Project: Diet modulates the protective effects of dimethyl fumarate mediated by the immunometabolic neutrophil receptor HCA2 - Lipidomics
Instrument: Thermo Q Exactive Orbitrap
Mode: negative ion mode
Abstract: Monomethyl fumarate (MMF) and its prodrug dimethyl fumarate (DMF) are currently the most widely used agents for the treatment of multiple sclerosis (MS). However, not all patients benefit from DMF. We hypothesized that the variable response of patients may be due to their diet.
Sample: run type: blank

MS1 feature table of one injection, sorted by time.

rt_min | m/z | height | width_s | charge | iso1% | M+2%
0.25 | 674.726 | 5.6e4 | 8 | - | - | -
0.25 | 413.792 | 4.7e4 | 6 | - | - | -
0.25 | 497.813 | 4.6e4 | 6 | - | - | -
0.25 | 352.854 | 4.2e4 | 6 | - | - | -
0.25 | 366.869 | 4.0e4 | 6 | - | - | -
0.25 | 500.785 | 3.4e4 | 6 | - | - | -
0.25 | 660.710 | 3.0e4 | 8 | - | - | -
0.25 | 670.732 | 2.9e4 | 6 | 1 | 33 | -
0.25 | 427.807 | 2.5e4 | 5 | - | - | -
0.25 | 481.802 | 2.4e4 | 6 | - | - | -
0.25 | 514.801 | 2.3e4 | 6 | - | - | -
0.25 | 467.786 | 2.2e4 | 8 | - | - | -
0.46 | 469.782 | 3.7e4 | 7 | - | - | -
0.46 | 483.798 | 3.2e4 | 10 | - | - | -
0.79 | 469.782 | 2.2e4 | 10 | - | - | -
0.79 | 483.798 | 2.0e4 | 10 | - | - | -
1.26 | 303.921 | 1.8e4 | 11 | - | - | -
1.28 | 341.109 | 5.5e4 | 8 | 1 | 17 | -
1.28 | 502.633 | 4.0e4 | 8 | - | - | -
1.28 | 257.820 | 3.9e4 | 9 | - | - | -
1.28 | 261.893 | 3.5e4 | 9 | - | - | -
1.28 | 794.424 | 3.3e4 | 8 | - | - | -
1.28 | 796.421 | 3.1e4 | 8 | - | - | -
1.28 | 560.592 | 3.0e4 | 8 | - | - | -
1.28 | 562.589 | 3.0e4 | 8 | - | - | -
1.28 | 814.393 | 3.0e4 | 6 | - | - | -
1.28 | 255.823 | 3.0e4 | 9 | - | - | -
1.28 | 444.674 | 2.9e4 | 8 | - | - | -
1.28 | 263.890 | 2.4e4 | 9 | - | - | -
1.28 | 442.677 | 2.4e4 | 8 | - | - | -
1.28 | 792.428 | 2.2e4 | 8 | - | - | -
1.28 | 252.038 | 2.2e4 | 6 | - | - | -
1.28 | 558.595 | 2.2e4 | 8 | - | - | -
1.28 | 798.418 | 1.9e4 | 8 | - | - | -
1.28 | 446.671 | 1.8e4 | 8 | - | - | -
1.31 | 377.086 | 5.7e4 | 8 | 1 | 14 | 32
1.31 | 810.399 | 5.1e4 | 8 | - | - | -
1.31 | 812.395 | 4.5e4 | 8 | - | - | -
1.31 | 826.373 | 4.3e4 | 6 | - | - | -
1.31 | 828.369 | 3.9e4 | 6 | - | - | -
1.31 | 808.402 | 3.5e4 | 6 | - | - | -
1.31 | 576.566 | 3.2e4 | 6 | - | - | -
1.31 | 518.607 | 3.1e4 | 7 | - | - | -
1.31 | 578.563 | 3.0e4 | 9 | - | - | -
1.31 | 500.636 | 2.9e4 | 8 | - | - | -
1.31 | 824.376 | 2.9e4 | 6 | - | - | -
1.31 | 460.648 | 2.7e4 | 6 | - | - | -
1.31 | 504.630 | 2.7e4 | 8 | - | - | -
1.31 | 830.366 | 2.6e4 | 6 | - | - | -
1.31 | 520.604 | 2.4e4 | 7 | - | - | -
1.31 | 516.610 | 2.4e4 | 6 | - | - | -
1.31 | 574.569 | 2.1e4 | 7 | - | - | -
1.31 | 844.343 | 2.0e4 | 6 | - | - | -
1.31 | 311.839 | 1.9e4 | 7 | - | - | -
1.31 | 458.651 | 1.9e4 | 7 | - | - | -
1.31 | 806.406 | 1.9e4 | 6 | - | - | -
1.31 | 842.346 | 1.9e4 | 6 | - | - | -
1.31 | 816.390 | 1.8e4 | 6 | - | - | -
1.33 | 483.798 | 3.6e4 | 14 | - | - | -
1.35 | 325.898 | 2.8e4 | 8 | - | - | -
1.35 | 327.895 | 2.7e4 | 8 | - | - | -
1.43 | 291.125 | 2.5e4 | 12 | 1 | 18 | -
1.53 | 289.107 | 5.8e4 | 10 | 1 | 16 | -
1.53 | 465.227 | 5.7e4 | 7 | 1 | 28 | -
1.56 | 311.089 | 3.7e4 | 9 | 1 | 13 | -
1.56 | 587.136 | 2.8e4 | 9 | 1 | 28 | -
1.56 | 389.032 | 2.8e4 | 9 | 1 | 22 | 23
1.56 | 483.153 | 2.6e4 | 11 | 1 | 28 | -
1.56 | 509.191 | 2.3e4 | 7 | 1 | 24 | -
1.56 | 487.053 | 2.0e4 | 9 | - | - | -
1.56 | 555.041 | 1.9e4 | 10 | 1 | 23 | -
1.56 | 457.020 | 1.9e4 | 9 | 1 | 20 | 26
1.56 | 571.162 | 1.9e4 | 7 | 1 | 29 | -
1.63 | 309.041 | 1.9e4 | 8 | - | - | -
1.65 | 519.150 | 6.4e4 | 11 | 1 | 26 | 10
1.65 | 373.953 | 5.8e4 | 10 | 1 | 18 | 45
1.65 | 283.156 | 3.8e4 | 17 | 1 | 16 | -
1.67 | 383.982 | 4.6e4 | 10 | 1 | 25 | 15
1.70 | 309.171 | 6.6e4 | 10 | 1 | 23 | -
1.70 | 393.229 | 3.5e4 | 11 | 1 | 25 | -
1.72 | 431.221 | 3.1e4 | 11 | 1 | 25 | 32
1.74 | 387.287 | 2.7e4 | 10 | 1 | 22 | -
1.79 | 318.929 | 2.8e4 | 77 | - | - | -
1.81 | 514.894 | 1.9e4 | 18 | - | - | -
1.91 | 447.972 | 3.1e4 | 13 | 1 | 36 | 53
1.93 | 531.080 | 6.3e4 | 10 | - | - | -
1.93 | 458.000 | 4.2e4 | 13 | - | - | -
1.93 | 265.133 | 4.0e4 | 13 | - | - | -
1.93 | 615.039 | 2.5e4 | 10 | - | - | -
1.93 | 679.089 | 2.5e4 | 12 | - | - | -
1.93 | 967.224 | 2.4e4 | 6 | - | - | -
1.93 | 423.111 | 2.3e4 | 12 | - | - | -
1.93 | 507.983 | 2.1e4 | 7 | - | - | -
1.96 | 469.110 | 6.5e4 | 10 | 1 | 41 | -
1.96 | 543.113 | 5.1e4 | 9 | - | - | -
1.96 | 361.133 | 4.7e4 | 12 | - | - | -
1.96 | 345.168 | 4.6e4 | 10 | - | - | -
1.96 | 689.260 | 4.2e4 | 6 | - | - | -
1.96 | 599.068 | 3.6e4 | 12 | - | - | -
1.96 | 491.090 | 3.5e4 | 10 | - | - | -
